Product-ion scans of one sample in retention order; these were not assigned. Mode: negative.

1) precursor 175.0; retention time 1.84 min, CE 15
(87.0 1000)
(128.9 638)
(103.0 468)
(59.0 340)
(108.0 340)

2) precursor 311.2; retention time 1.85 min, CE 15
(311.2 1000)
(183.0 504)
(184.0 80)
(175.0 72)
(131.0 54)
(206.8 54)
(170.0 32)
(208.8 29)
(197.0 26)
(231.8 26)
(294.8 26)
(226.1 25)
(194.9 23)
(183.1 22)
(198.0 22)
(184.0 22)
(193.6 21)
(198.0 21)

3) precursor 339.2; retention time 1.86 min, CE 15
(339.2 1000)
(183.0 592)
(119.1 91)
(184.0 90)
(146.9 66)
(265.8 61)
(197.0 56)
(206.8 53)
(157.9 49)
(190.9 49)
(244.9 48)
(278.1 46)
(302.8 41)
(208.9 33)
(145.9 30)
(127.2 29)
(80.1 28)
(308.6 28)

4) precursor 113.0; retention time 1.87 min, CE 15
(99.9 1000)

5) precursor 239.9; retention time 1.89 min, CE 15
(150.9 1000)
(132.9 524)
(148.9 314)
(151.9 185)
(131.9 110)
(206.4 93)
(167.3 90)
(102.4 77)
(131.0 69)
(152.9 67)
(149.0 65)
(182.8 61)
(235.2 55)
(68.7 54)
(84.4 51)
(176.8 51)
(55.3 49)
(77.0 49)

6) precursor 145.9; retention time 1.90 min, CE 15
(105.0 1000)
(84.1 905)

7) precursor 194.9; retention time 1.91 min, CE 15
(148.9 1000)
(152.9 909)
(150.9 468)
(139.6 428)
(135.0 416)
(152.9 325)
(153.0 299)
(133.3 221)
(107.9 208)

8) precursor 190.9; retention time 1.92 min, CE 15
(93.0 1000)
(162.9 889)
(148.9 833)
(86.9 806)
(146.9 806)
(161.9 722)
(164.9 580)

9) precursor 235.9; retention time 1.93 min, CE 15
(220.9 1000)
(219.9 685)
(161.9 324)
(167.0 315)
(190.9 315)
(77.0 296)
(202.9 269)
(203.9 250)
(152.9 231)
(146.5 213)
(203.8 213)
(158.9 204)
(191.9 194)
(77.5 176)
(146.9 167)
(102.9 157)
(102.9 157)
(159.8 157)

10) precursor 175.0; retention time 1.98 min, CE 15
(132.9 1000)
(145.9 582)
(105.0 386)
(135.1 299)
(87.0 284)
(103.0 269)
(131.0 224)

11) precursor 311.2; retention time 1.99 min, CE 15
(311.2 1000)
(183.0 840)
(184.0 177)
(119.0 81)
(247.8 63)
(175.0 55)
(206.8 54)
(147.0 52)
(225.1 51)
(231.8 50)
(131.0 49)
(245.8 43)
(131.9 37)
(185.0 37)
(239.1 36)
(239.1 35)
(150.9 35)
(80.0 33)

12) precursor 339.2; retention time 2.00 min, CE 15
(339.2 1000)
(183.0 522)
(185.0 88)
(197.0 83)
(102.9 79)
(119.0 69)
(198.0 65)
(170.0 54)
(239.1 48)
(251.8 44)
(254.1 36)
(150.9 33)
(311.2 33)
(80.0 32)
(252.6 28)
(220.9 27)
(129.9 26)
(183.1 25)

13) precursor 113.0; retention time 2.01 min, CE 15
(50.2 1000)
(97.9 371)
(99.9 371)

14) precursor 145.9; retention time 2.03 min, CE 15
(134.4 1000)
(123.8 548)
(101.8 460)
(139.8 397)
(103.0 373)
(65.1 357)
(107.1 348)
(106.0 333)
(72.7 310)
(86.5 310)
(91.9 310)
(138.1 286)
(90.3 230)
(120.9 230)
(58.8 227)
(70.6 222)
(72.7 222)
(104.1 214)

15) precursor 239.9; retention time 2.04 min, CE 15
(150.9 1000)
(132.9 681)
(148.9 390)
(149.9 167)
(133.2 113)
(94.4 102)
(121.1 102)
(152.9 99)
(77.0 77)
(172.9 76)
(166.9 69)
(203.8 68)
(164.9 68)
(100.9 62)
(222.9 62)
(162.9 60)
(79.0 54)
(194.9 54)

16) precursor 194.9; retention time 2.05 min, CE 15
(160.9 1000)
(132.9 508)
(150.9 339)
(149.9 305)
(148.9 288)
(152.9 271)
(106.9 254)
(177.9 254)

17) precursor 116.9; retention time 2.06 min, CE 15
(99.9 1000)
(116.9 309)

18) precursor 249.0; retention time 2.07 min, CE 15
(149.9 1000)
(230.8 1000)
(106.1 943)
(223.0 885)
(154.2 571)

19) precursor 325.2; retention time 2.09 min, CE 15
(325.2 1000)
(183.0 528)
(184.0 55)
(197.0 55)
(102.9 55)
(184.0 38)
(81.5 32)
(63.9 31)
(239.6 30)
(261.8 29)
(185.0 29)
(239.5 27)
(325.1 26)
(152.7 25)
(245.4 25)
(285.9 25)
(102.9 24)
(146.9 24)

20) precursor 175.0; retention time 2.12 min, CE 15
(130.9 1000)
(62.6 791)
(103.0 674)
(137.9 604)
(139.6 512)
(131.0 465)
(93.1 395)
(131.0 395)
(74.4 372)
(99.9 349)

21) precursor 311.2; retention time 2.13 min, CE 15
(311.2 1000)
(183.0 727)
(131.0 120)
(119.1 94)
(184.0 65)
(231.1 43)
(95.0 38)
(119.0 38)
(111.0 38)
(175.0 38)
(55.1 36)
(87.0 32)
(200.7 30)
(298.0 28)
(170.0 27)
(206.8 27)
(81.0 26)
(224.9 24)

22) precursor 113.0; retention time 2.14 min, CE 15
(97.9 1000)
(63.2 939)
(78.6 806)
(99.9 712)

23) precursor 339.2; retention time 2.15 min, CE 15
(339.2 1000)
(183.0 514)
(184.0 67)
(206.8 61)
(227.9 41)
(295.8 36)
(150.9 33)
(199.0 32)
(239.1 32)
(209.0 31)
(250.8 31)
(253.1 30)
(135.0 30)
(339.3 29)
(204.8 27)
(236.8 27)
(146.9 25)
(209.9 24)

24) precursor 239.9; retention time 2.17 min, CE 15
(150.9 1000)
(148.9 488)
(132.9 283)
(99.9 138)
(77.0 118)
(147.0 102)
(133.9 91)
(221.9 83)
(80.6 77)
(129.6 76)
(234.3 76)
(75.9 74)
(148.8 74)
(221.8 68)
(226.0 66)
(175.0 62)
(69.5 60)
(225.1 58)

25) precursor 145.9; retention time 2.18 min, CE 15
(144.9 1000)

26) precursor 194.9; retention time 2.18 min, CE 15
(132.9 1000)
(152.9 427)
(149.9 415)
(150.9 376)
(95.0 231)
(98.9 219)
(149.7 219)
(148.4 196)
(151.9 184)
(150.9 126)

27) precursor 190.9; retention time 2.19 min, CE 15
(102.9 1000)
(146.9 349)
(164.9 320)
(188.9 303)
(60.4 286)
(131.0 250)
(146.9 190)

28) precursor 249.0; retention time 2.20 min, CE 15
(148.9 1000)
(206.9 846)
(166.1 667)
(180.9 410)
(91.7 385)
(118.9 385)
(121.0 385)

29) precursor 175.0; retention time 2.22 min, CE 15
(126.6 1000)
(105.8 629)
(73.6 609)
(77.4 477)
(121.2 381)
(156.2 284)
(90.9 269)
(82.7 249)
(155.7 208)
(134.8 198)
(93.6 188)
(87.0 183)
(97.0 183)
(132.9 178)
(144.1 178)
(57.5 177)
(64.8 167)
(156.2 167)

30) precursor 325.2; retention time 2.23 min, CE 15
(325.2 1000)
(183.0 540)
(197.0 84)
(146.9 79)
(102.9 65)
(184.0 49)
(119.1 37)
(185.0 36)
(170.0 33)
(239.9 27)
(225.1 25)
(132.9 24)
(238.8 24)
(149.9 20)
(276.8 20)
(190.9 19)
(131.9 18)
(292.8 16)

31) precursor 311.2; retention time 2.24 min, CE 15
(311.2 1000)
(183.0 642)
(175.0 112)
(184.0 105)
(159.9 71)
(119.0 49)
(243.0 46)
(147.0 44)
(206.9 32)
(119.0 32)
(133.9 28)
(239.1 28)
(278.9 27)
(119.1 26)
(226.1 25)
(185.0 24)
(133.0 24)
(225.0 24)

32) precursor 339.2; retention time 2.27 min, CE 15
(339.2 1000)
(183.0 413)
(206.8 45)
(303.8 40)
(156.0 38)
(170.0 32)
(225.1 27)
(185.0 21)
(197.0 19)
(128.0 18)
(157.0 17)
(267.0 16)
(228.9 15)
(129.2 15)
(223.4 15)
(146.9 14)
(80.0 14)
(177.1 14)

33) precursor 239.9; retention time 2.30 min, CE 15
(150.9 1000)
(132.9 508)
(148.9 274)
(131.0 104)
(146.9 94)
(73.2 93)
(63.3 91)
(100.8 87)
(201.9 82)
(167.5 75)
(194.9 75)
(187.0 74)
(151.9 71)
(236.7 65)
(142.9 61)
(235.7 58)
(50.7 56)
(220.9 54)

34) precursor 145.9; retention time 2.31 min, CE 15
(82.7 1000)
(121.1 529)

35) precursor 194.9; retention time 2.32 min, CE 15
(148.9 1000)
(131.9 937)
(192.9 506)
(149.9 405)
(151.9 329)
(152.9 316)
(131.9 290)
(77.0 253)
(167.0 240)
(132.9 215)

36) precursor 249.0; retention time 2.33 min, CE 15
(184.9 1000)
(231.1 700)
(180.9 675)
(136.9 625)
(133.1 600)
(180.9 575)
(113.0 525)
(249.0 475)
(79.0 425)

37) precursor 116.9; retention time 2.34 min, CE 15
(99.9 1000)
(55.5 462)
(116.9 219)
(61.3 137)

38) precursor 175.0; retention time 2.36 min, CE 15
(117.2 1000)
(105.1 656)
(88.4 631)
(127.9 541)
(126.2 508)
(96.2 500)
(159.7 500)
(172.0 492)
(84.8 483)
(59.4 467)
(75.3 442)
(93.7 442)
(103.0 442)
(80.8 410)
(57.9 401)
(120.6 393)
(119.0 360)
(109.2 344)

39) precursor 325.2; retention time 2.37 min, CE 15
(325.2 1000)
(183.0 383)
(119.0 109)
(102.9 72)
(184.0 33)
(170.0 28)
(239.1 24)
(119.3 20)
(295.1 20)
(197.0 20)
(197.0 16)
(169.9 16)
(290.8 14)
(304.9 14)
(213.0 13)
(146.9 12)
(243.5 12)
(129.1 12)

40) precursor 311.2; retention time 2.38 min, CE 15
(311.2 1000)
(183.0 670)
(184.0 138)
(185.0 69)
(119.0 58)
(122.3 58)
(247.8 52)
(183.2 43)
(170.0 35)
(175.0 34)
(131.0 32)
(147.9 26)
(140.4 24)
(177.9 24)
(185.0 24)
(204.8 22)
(226.9 22)
(183.3 22)

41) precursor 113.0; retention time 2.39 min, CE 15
(99.9 1000)
(112.9 502)
(54.2 402)
(112.9 314)
(98.0 226)
(97.9 188)

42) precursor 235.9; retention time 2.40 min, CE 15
(216.9 1000)
(101.9 612)
(147.9 471)
(146.9 371)
(102.9 306)
(130.9 301)
(148.9 269)
(145.9 235)
(203.8 218)
(152.7 182)
(160.9 165)
(140.6 153)
(218.9 153)
(158.9 135)
(198.9 129)
(147.9 118)
(217.8 118)
(221.8 100)

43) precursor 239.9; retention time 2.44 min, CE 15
(150.9 1000)
(132.9 810)
(148.9 316)
(71.1 151)
(222.9 144)
(68.9 138)
(203.8 126)
(62.8 125)
(221.9 123)
(52.4 115)
(153.6 115)
(161.2 104)
(230.1 89)
(180.8 87)
(67.4 84)
(64.8 79)
(224.9 76)
(207.9 76)

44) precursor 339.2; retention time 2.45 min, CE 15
(339.2 1000)
(183.0 451)
(184.0 99)
(148.9 59)
(118.0 58)
(119.1 58)
(274.8 56)
(197.0 54)
(185.0 51)
(148.9 39)
(252.8 39)
(136.9 36)
(203.9 34)
(320.8 30)
(122.1 29)
(233.8 29)
(292.9 29)
(190.9 28)

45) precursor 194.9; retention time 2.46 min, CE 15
(148.9 1000)
(132.9 408)
(188.8 290)
(90.4 276)
(151.0 250)
(160.9 250)

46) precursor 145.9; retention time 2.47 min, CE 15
(145.9 1000)

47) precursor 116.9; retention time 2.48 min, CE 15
(99.9 1000)
(116.9 437)
(102.1 190)

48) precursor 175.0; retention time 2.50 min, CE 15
(151.4 1000)
(76.1 934)
(111.8 900)
(66.0 833)
(87.0 533)
(141.7 522)
(153.5 500)
(135.3 344)
(108.2 333)
(76.0 300)
(121.5 267)
(135.4 267)
(151.9 267)
(133.6 232)
(79.7 230)
(64.1 222)
(147.0 211)
(154.3 211)

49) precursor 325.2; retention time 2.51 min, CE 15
(325.2 1000)
(183.0 624)
(184.0 99)
(103.0 68)
(119.0 59)
(225.1 29)
(197.0 27)
(152.9 24)
(146.9 24)
(261.2 23)
(260.3 22)
(325.4 21)
(266.3 20)
(169.0 20)
(226.1 20)
(246.7 20)
(195.9 20)
(239.1 20)

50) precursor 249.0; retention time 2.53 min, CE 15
(149.0 1000)
(136.9 746)
(180.9 636)
(187.9 563)
(99.9 545)
(189.7 473)
(131.5 416)
(144.9 400)
(195.0 345)
(212.9 273)

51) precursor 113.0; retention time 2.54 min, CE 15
(99.9 1000)
(99.9 326)

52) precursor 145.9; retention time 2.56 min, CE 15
(141.9 1000)
(104.0 784)
(129.5 635)
(131.9 500)
(144.2 458)
(84.6 446)
(87.8 446)
(84.7 432)
(68.7 378)
(106.0 378)
(116.2 365)
(93.0 333)
(100.6 297)
(79.9 270)
(65.3 257)
(126.4 257)
(65.2 216)
(101.4 203)

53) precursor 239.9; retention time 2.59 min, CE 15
(150.9 1000)
(132.9 705)
(148.9 644)
(215.5 196)
(151.9 130)
(168.9 116)
(147.0 110)
(175.0 107)
(222.9 104)
(162.9 93)
(127.3 87)
(134.9 85)
(131.0 79)
(224.9 79)
(164.9 74)
(220.9 74)
(133.9 68)
(157.2 66)

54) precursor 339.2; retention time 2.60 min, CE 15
(339.2 1000)
(183.0 442)
(197.0 68)
(253.1 62)
(199.0 59)
(279.5 58)
(184.0 45)
(152.8 43)
(190.9 42)
(176.1 41)
(198.0 40)
(157.0 39)
(184.0 36)
(198.0 34)
(296.8 32)
(158.9 30)
(159.9 30)
(339.2 29)

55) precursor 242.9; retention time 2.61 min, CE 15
(208.9 1000)
(131.8 842)
(85.0 515)
(226.9 505)
(207.3 396)
(87.2 345)
(225.9 307)
(175.0 287)
(223.8 267)
(198.9 206)
(151.9 195)
(134.9 188)
(103.3 149)
(147.9 149)
(226.4 149)

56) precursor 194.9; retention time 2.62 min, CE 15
(152.9 1000)
(149.9 921)
(116.9 658)
(135.0 566)
(119.5 526)
(152.9 382)
(83.9 342)
(77.0 224)
(95.0 209)
(147.9 197)

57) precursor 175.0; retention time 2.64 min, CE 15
(80.5 1000)
(105.0 950)
(147.3 900)
(57.9 875)
(160.8 837)
(81.1 737)
(54.3 712)
(149.2 712)
(51.5 625)
(117.9 562)
(154.9 562)
(116.9 525)
(81.2 513)
(131.0 513)
(159.6 513)
(165.9 386)
(57.7 373)
(83.6 363)

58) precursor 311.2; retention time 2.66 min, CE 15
(311.2 1000)
(183.0 917)
(184.0 109)
(131.0 98)
(175.0 76)
(253.1 59)
(276.8 44)
(119.1 41)
(185.0 39)
(147.1 37)
(161.9 31)
(265.8 31)
(267.1 28)
(248.2 28)
(105.9 27)
(111.0 27)
(144.1 26)
(224.6 26)

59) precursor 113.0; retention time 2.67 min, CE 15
(100.1 1000)
(75.9 932)
(99.9 833)
(112.7 667)

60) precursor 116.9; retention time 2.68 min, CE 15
(99.9 1000)
(116.9 382)
(116.9 143)

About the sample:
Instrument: Waters SYNAPT G2-S
